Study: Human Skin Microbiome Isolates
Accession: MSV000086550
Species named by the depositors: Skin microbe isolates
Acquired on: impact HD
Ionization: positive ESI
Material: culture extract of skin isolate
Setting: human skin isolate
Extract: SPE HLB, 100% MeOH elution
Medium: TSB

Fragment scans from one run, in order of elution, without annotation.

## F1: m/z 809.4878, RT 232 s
(70.031 518) (86.064 485) (120.054 431) (126.028 250) (169.112 242) (183.129 391) (189.067 893) (195.092 342) (197.108 290) (211.126 482) (217.117 228) (227.087 268) (229.140 389) (245.114 564) (263.123 677) (279.157 299) (308.184 245) (342.171 614) (360.183 4570) (361.186 886) (376.216 1092) (377.218 375) (409.239 252) (455.261 240) (473.272 9999) (474.274 2986) (475.277 527) (506.241 310) (523.813 207) (572.344 511) (573.347 305) (638.346 444) (751.436 524) (752.438 223) (792.435 231) (807.410 210)

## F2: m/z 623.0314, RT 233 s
(189.066 1387) (289.932 567) (331.945 972) (351.951 797) (393.964 2159) (413.970 1184) (415.967 1274) (455.983 1686) (457.977 580) (475.989 2159) (477.986 3792) (540.004 9083) (541.006 909) (558.016 2835) (623.032 9999)

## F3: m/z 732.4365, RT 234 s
(70.030 1606) (86.028 879) (86.064 5341) (120.054 790) (171.054 731) (172.075 2240) (183.129 3015) (189.067 9999) (200.072 2049) (211.126 3469) (229.138 1106) (231.154 7934) (232.157 975) (263.125 833) (313.165 3547) (314.169 972) (324.218 1903) (370.189 2578) (371.192 720) (413.236 719) (441.302 3444) (442.303 724) (447.264 709) (461.265 2236) (461.767 991) (503.811 986) (512.283 1625) (512.778 1066) (517.805 1603) (518.307 978) (560.808 1614) (561.311 1564) (601.337 718) (644.013 2456) (711.393 1012) (722.422 1136)

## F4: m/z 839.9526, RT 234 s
(70.030 1910) (86.064 2071) (120.054 1753) (169.111 2243) (183.129 1577) (189.067 6279) (197.111 1313) (211.126 1783) (227.089 3537) (229.138 2036) (231.155 1490) (244.114 2622) (245.105 1394) (263.126 3340) (310.126 2213) (338.125 1778) (340.172 1455) (341.174 1935) (360.182 4170) (381.206 3381) (409.205 9999) (410.208 1925) (437.194 1374) (441.302 1273) (449.233 1587) (455.259 1809) (473.273 1748) (480.278 2081) (489.234 2986) (508.273 9853) (509.276 3703) (583.326 2588) (584.315 2147) (607.341 3283) (608.346 1223) (810.428 1299)

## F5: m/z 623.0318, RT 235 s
(189.067 601) (269.923 426) (289.931 653) (290.915 395) (331.944 1064) (351.952 896) (353.946 386) (393.963 2054) (413.971 1472) (415.966 1272) (455.984 1850) (457.978 691) (475.990 1919) (477.985 3716) (540.004 9016) (541.007 931) (558.015 3055) (623.032 9999)

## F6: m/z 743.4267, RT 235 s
(70.030 2348) (86.064 3449) (120.053 2225) (127.060 1106) (129.076 1501) (143.093 1312) (155.057 1765) (169.111 1525) (171.055 1483) (183.127 1401) (189.066 9999) (211.127 1636) (227.087 1842) (229.139 4956) (245.111 1695) (257.113 2178) (263.125 3332) (284.113 1771) (326.162 1183) (326.196 2130) (398.160 1171) (441.303 1907) (467.261 1695) (483.255 1435) (511.251 2060) (583.322 1312) (610.323 1283) (718.364 6620) (718.865 5478) (719.362 2732) (719.862 1136) (721.866 1366) (740.364 1983) (740.866 1612) (741.341 1106) (743.430 8642)

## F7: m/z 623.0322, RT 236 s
(189.067 768) (289.931 668) (290.914 442) (329.948 471) (331.944 813) (351.951 828) (393.963 2234) (413.970 1182) (415.966 1277) (455.982 1856) (457.979 532) (475.990 1979) (477.985 3814) (540.004 9424) (541.008 837) (558.016 3184) (623.032 9999)

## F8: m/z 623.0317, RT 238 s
(125.965 410) (189.067 1846) (269.923 414) (287.936 397) (289.930 705) (290.917 442) (318.134 401) (331.943 1017) (333.941 510) (351.952 953) (353.949 523) (373.957 437) (393.963 2417) (395.960 589) (413.971 1345) (415.967 1331) (455.983 2005) (457.979 633) (475.990 2045) (477.985 3566) (478.982 416) (540.004 9999) (541.005 1157) (558.016 3108) (559.018 398) (623.032 9990)

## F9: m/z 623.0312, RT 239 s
(269.922 466) (274.919 374) (287.935 538) (289.930 636) (290.915 438) (291.926 434) (329.947 425) (331.943 1320) (333.940 398) (351.952 862) (353.945 522) (373.956 471) (393.964 2376) (395.959 417) (413.969 1582) (415.967 1499) (455.983 2057) (457.980 613) (475.989 2410) (477.985 3798) (478.983 413) (540.003 9999) (541.007 1154) (558.015 3099) (559.018 378) (623.032 9386)

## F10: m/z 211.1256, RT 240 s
(70.030 4084) (72.011 734) (84.927 544) (86.063 2442) (92.990 792) (98.030 5620) (100.043 676) (111.998 875) (114.026 693) (114.064 3481) (115.026 1279) (125.045 602) (126.102 544) (127.061 718) (130.977 990) (138.103 3308) (139.105 726) (140.027 668) (153.043 578) (154.050 8334) (155.129 2112) (166.101 586) (167.040 2549) (168.045 1468) (169.054 9999) (170.059 817) (183.127 3283) (185.049 1806) (192.045 652) (193.056 9511) (194.059 1824) (211.126 9198)

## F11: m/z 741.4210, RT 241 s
(86.064 239) (183.129 427) (211.126 393) (227.101 1135) (231.153 449) (255.098 5131) (256.102 1074) (283.095 9999) (284.098 2074) (285.101 257) (380.153 9594) (381.156 2479) (382.158 277) (441.303 211) (465.244 865) (466.247 335) (493.241 2829) (494.244 792) (606.328 507) (607.330 216)

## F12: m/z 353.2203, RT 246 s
(91.023 682) (110.043 619) (117.030 453) (118.032 525) (119.045 510) (130.039 348) (130.974 1014) (143.058 427) (148.988 692) (159.094 484) (160.090 635) (166.996 567) (183.087 395) (184.968 505) (185.112 765) (193.078 1691) (197.110 442) (203.086 874) (208.094 2654) (209.097 1041) (223.029 661) (235.157 348) (252.125 411) (254.104 3017) (255.106 942) (259.153 1670) (308.188 1030) (335.208 1695) (336.214 515) (351.204 3642) (353.221 9999)

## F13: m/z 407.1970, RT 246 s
(110.044 80) (130.977 61) (164.960 69) (170.031 61) (211.129 86) (263.067 92) (293.085 61) (308.106 89) (322.124 114) (333.153 114) (350.122 66) (351.134 1473) (352.133 183) (353.138 117) (405.221 86) (405.253 78) (407.196 9999)

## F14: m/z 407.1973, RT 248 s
(84.048 84) (86.062 87) (91.021 72) (110.041 80) (112.995 84) (120.053 137) (129.077 74) (130.041 107) (148.987 65) (157.080 77) (160.988 70) (166.061 91) (197.109 101) (226.136 63) (231.080 74) (232.119 80) (244.029 70) (263.070 133) (275.997 76) (281.079 68) (308.112 133) (318.112 63) (322.125 132) (333.158 150) (350.124 146) (351.132 2016) (352.139 366) (353.131 70) (405.220 131) (405.257 172) (407.197 9999)

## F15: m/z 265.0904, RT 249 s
(91.025 456) (100.961 547) (113.032 547) (120.056 525) (124.965 946) (130.038 1093) (130.975 1583) (138.100 413) (142.975 806) (148.989 785) (160.991 624) (167.004 456) (263.085 736) (265.090 9999)

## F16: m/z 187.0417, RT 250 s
(93.025 555) (98.946 950) (100.961 1194) (102.993 890) (112.000 601) (118.974 783) (121.005 1156) (124.963 9999) (125.966 662) (128.956 593) (130.039 5932) (130.974 2890) (131.042 783) (132.057 928) (136.988 752) (140.016 935) (142.977 8598) (143.983 510) (144.993 2159) (148.988 943) (159.073 684) (160.989 8842) (163.005 2258) (166.996 563) (179.000 5224) (181.016 821)

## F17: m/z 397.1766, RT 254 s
(84.047 682) (93.013 457) (129.076 676) (130.039 476) (136.050 534) (158.074 444) (171.043 483) (303.101 831) (315.156 431) (338.178 425) (395.217 695) (397.177 9999)

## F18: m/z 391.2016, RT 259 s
(70.032 168) (86.063 148) (130.976 247) (131.057 156) (167.003 213) (187.006 146) (239.995 717) (258.007 1149) (389.214 2457) (391.202 9999)

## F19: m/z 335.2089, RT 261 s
(86.064 489) (130.975 875) (137.070 496) (145.074 781) (148.987 1341) (174.105 2167) (220.116 3064) (277.090 569) (317.195 781) (333.155 1138) (333.191 2042) (335.208 9999)

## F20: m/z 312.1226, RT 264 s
(140.025 262) (167.038 6098) (168.041 742) (181.056 472) (185.051 9999) (186.054 1306) (194.053 335) (195.036 728) (213.047 2783) (214.052 353) (248.102 1477) (266.115 4541) (267.117 692) (295.047 506) (312.121 242)

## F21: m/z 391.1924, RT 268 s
(126.997 165) (130.972 202) (147.055 274) (148.989 214) (154.993 536) (165.070 212) (167.001 163) (167.031 187) (176.065 185) (179.029 140) (181.049 286) (191.036 133) (195.027 377) (195.065 309) (197.109 245) (211.061 1880) (212.065 282) (227.057 770) (303.095 249) (318.120 928) (319.119 373) (335.123 1720) (336.129 343) (359.158 2861) (360.164 1054) (361.152 267) (374.184 6576) (375.185 1804) (376.184 619) (377.190 143) (389.213 1113) (391.187 9999)

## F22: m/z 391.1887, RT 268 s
(126.995 195) (129.075 212) (130.976 436) (148.990 350) (154.993 234) (163.055 185) (165.066 296) (166.997 197) (179.034 308) (181.046 318) (191.033 256) (195.028 396) (195.065 204) (211.061 2418) (212.064 392) (213.057 207) (227.058 742) (303.091 419) (304.101 209) (318.118 680) (319.117 406) (335.123 2263) (336.127 448) (337.118 190) (359.158 5185) (360.162 1556) (361.150 197) (374.183 8720) (375.188 2187) (376.183 520) (389.210 1391) (391.189 9999)

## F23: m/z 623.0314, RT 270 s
(125.965 377) (287.936 404) (289.931 730) (290.914 535) (291.925 400) (331.943 1219) (333.940 438) (351.951 912) (353.946 518) (373.957 452) (393.963 2383) (395.960 510) (413.970 1362) (415.966 1374) (455.982 1884) (457.979 509) (475.990 2328) (477.985 3922) (540.003 9999) (541.007 1094) (558.014 3422) (623.031 9605)

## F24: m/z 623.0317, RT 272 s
(269.924 554) (289.930 698) (290.915 396) (291.926 412) (331.944 1276) (351.951 797) (353.947 550) (373.956 518) (393.964 2572) (395.957 476) (413.971 1345) (415.965 1272) (455.982 1977) (457.977 785) (475.990 2516) (477.984 3660) (540.003 9999) (541.005 979) (558.015 3451) (623.032 9877)

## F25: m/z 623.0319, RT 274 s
(289.931 619) (290.914 421) (331.943 1031) (351.951 687) (393.963 2188) (395.959 457) (413.970 1325) (415.966 1352) (455.983 1783) (457.978 496) (475.990 2170) (477.985 3455) (540.004 9019) (541.005 869) (558.015 3183) (623.031 9999)

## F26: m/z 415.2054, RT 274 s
(91.022 496) (107.056 1233) (119.058 9999) (120.061 1198) (133.037 386) (135.055 1059)

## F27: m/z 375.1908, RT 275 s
(154.992 425) (179.031 598) (195.064 349) (211.060 1822) (212.064 314) (287.098 258) (302.121 714) (315.130 199) (319.125 1036) (320.128 224) (343.163 5703) (344.166 1440) (345.162 301) (358.187 9086) (359.190 2678) (360.187 564) (375.191 9999)

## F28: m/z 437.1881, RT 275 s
(303.108 313) (375.189 194) (397.173 7284) (398.177 1578) (399.176 333) (415.185 1544) (416.190 394) (437.188 9999)

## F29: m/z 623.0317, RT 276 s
(287.935 474) (289.930 573) (290.915 473) (331.943 1121) (351.951 726) (373.956 401) (393.963 2199) (413.971 1233) (415.965 1374) (455.982 1838) (457.978 585) (475.989 1927) (477.986 3766) (540.004 9999) (541.006 933) (558.015 3071) (623.031 9799)

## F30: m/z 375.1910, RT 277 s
(126.994 214) (138.996 231) (154.993 613) (179.031 770) (194.057 186) (195.064 464) (211.061 1910) (212.064 334) (287.097 292) (302.122 619) (319.125 1113) (320.128 232) (343.164 6054) (344.167 1617) (345.163 414) (358.187 9296) (359.191 2607) (360.189 574) (375.191 9999)

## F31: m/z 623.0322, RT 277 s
(289.929 696) (290.915 595) (311.938 406) (331.943 1126) (351.951 679) (353.946 459) (373.956 452) (393.963 2402) (395.959 429) (413.970 1251) (415.966 1289) (455.982 1747) (457.979 736) (475.990 2057) (477.984 3718) (540.003 9846) (541.005 1033) (558.015 3418) (623.032 9999)

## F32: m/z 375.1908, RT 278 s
(138.996 253) (154.992 538) (179.032 1070) (194.056 283) (195.064 507) (211.060 1789) (212.065 342) (287.097 354) (302.122 765) (319.125 1121) (320.130 258) (343.163 7035) (344.165 1843) (345.163 373) (358.187 9999) (359.190 2697) (360.186 603) (372.237 218) (373.238 407) (375.191 9164)

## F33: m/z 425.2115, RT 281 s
(112.965 206) (130.975 1300) (148.989 1042) (167.000 471) (167.039 811) (185.050 1781) (186.055 219) (213.048 1442) (214.051 348) (247.919 316) (248.103 1045) (249.109 287) (266.115 9999) (267.118 2206) (280.131 696) (294.112 515) (393.963 251)

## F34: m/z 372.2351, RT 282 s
(84.048 136) (112.964 127) (130.059 203) (130.975 423) (131.062 172) (148.988 259) (167.002 186) (176.987 129) (223.032 113) (247.070 124) (343.176 119) (355.948 117) (356.202 1445) (357.204 218) (358.190 414) (359.188 122) (372.235 9999)

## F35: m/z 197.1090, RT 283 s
(70.030 2389) (72.046 881) (77.005 1882) (91.023 4975) (95.018 682) (98.029 4372) (100.047 434) (105.004 9999) (119.021 6865) (124.085 2032) (137.046 549) (141.112 1236) (153.045 929) (154.028 404) (154.049 6122) (155.057 730) (169.110 3137) (180.078 507) (195.093 651) (197.110 2678)

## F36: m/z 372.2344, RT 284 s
(110.042 244) (121.074 273) (130.975 1226) (148.988 666) (211.065 252) (223.030 907) (356.203 1187) (357.207 648) (358.187 861) (372.234 9999)

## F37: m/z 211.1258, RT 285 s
(70.030 5336) (72.010 1053) (86.064 2593) (92.991 886) (98.029 6669) (98.989 630) (110.034 950) (112.001 630) (113.001 527) (114.064 2003) (124.963 1101) (127.060 1165) (130.973 710) (138.103 9999) (153.042 1045) (154.051 7826) (155.060 893) (155.132 1564) (167.037 734) (179.082 527) (183.128 3696) (194.108 742) (209.138 1069) (211.125 5571)

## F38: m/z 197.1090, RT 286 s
(70.031 3901) (72.046 2076) (77.004 1795) (91.022 3371) (98.029 5195) (100.044 615) (105.004 9999) (106.005 412) (119.023 4231) (120.025 626) (124.085 2690) (126.016 459) (130.974 406) (137.047 644) (141.113 1020) (148.987 442) (153.042 1694) (154.051 7685) (155.053 651) (169.111 1688) (180.083 591) (197.109 3889)

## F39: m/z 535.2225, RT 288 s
(70.031 521) (84.048 442) (110.042 620) (129.071 508) (136.052 759) (148.990 475) (169.115 495) (197.109 495) (240.116 600) (245.118 640) (247.068 449) (263.127 1438) (280.133 567) (349.126 521) (385.152 778) (387.137 495) (405.157 1676) (407.194 547) (423.167 1293) (424.167 475) (443.169 1227) (461.184 9999) (462.189 3139) (463.190 851) (479.195 3376) (480.198 851) (532.366 1081) (533.383 3073)

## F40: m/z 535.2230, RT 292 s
(84.047 713) (120.053 882) (129.074 1144) (130.977 1067) (138.104 507) (169.114 622) (226.140 875) (230.053 576) (263.124 1658) (280.131 1835) (285.098 568) (287.177 614) (294.115 775) (351.126 1235) (367.132 752) (369.128 644) (387.138 936) (405.153 1919) (423.166 2732) (441.182 553) (442.189 668) (443.172 2456) (444.172 1097) (445.180 560) (461.182 9999) (462.183 3415) (463.187 729) (479.152 537) (479.194 3069) (480.197 1044) (481.199 837) (532.367 1459) (533.377 5126)
